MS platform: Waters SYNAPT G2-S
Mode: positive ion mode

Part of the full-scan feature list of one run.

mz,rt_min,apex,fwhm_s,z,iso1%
175.625,2.99,3.9e2,2,2,27
199.179,2.99,2.4e2,2,-,-
104.071,2.99,2.3e2,1,-,-
111.092,2.99,3.2e2,1,-,-
325.212,3.00,1.9e2,2,-,-
268.105,3.00,2.7e2,2,-,-
205.162,3.01,4.2e2,1,-,-
140.002,3.01,3.6e2,2,-,-
136.061,3.01,2.3e2,1,-,-
492.277,3.02,2.4e2,1,-,-
308.707,3.02,2.4e2,1,-,-
513.308,3.03,2.2e2,1,-,-
325.214,3.03,2.3e2,1,-,-
363.074,3.04,2.1e2,2,-,-
463.245,3.04,2.0e2,5,-,-
333.148,3.05,2.1e2,2,-,-
492.279,3.05,3.1e2,4,-,-
268.105,3.06,2.2e2,1,-,-
140.002,3.06,2.0e2,4,-,-
147.011,3.06,4.4e2,1,-,-
421.236,3.06,2.6e2,2,-,-
477.259,3.07,3.4e2,3,-,-
291.133,3.07,3.0e2,3,-,-
514.291,3.07,2.2e2,3,-,-
331.711,3.07,2.0e2,1,-,-
342.093,3.07,2.4e2,3,-,-
359.161,3.07,1.9e2,3,-,-
345.281,3.10,3.2e2,5,-,-
365.209,3.10,2.1e2,2,-,-
634.317,3.10,2.0e2,4,-,-
121.041,3.11,2.9e2,1,-,-
274.178,3.11,2.8e2,3,-,-
331.210,3.11,3.4e2,1,-,-
477.262,3.11,2.0e2,3,-,-
158.998,3.14,4.4e2,2,-,-
492.282,3.14,3.3e2,3,-,-
171.113,3.14,3.1e2,2,-,-
158.996,3.14,3.2e2,1,-,-
331.217,3.14,2.6e2,2,-,-
140.001,3.14,3.1e2,2,-,-
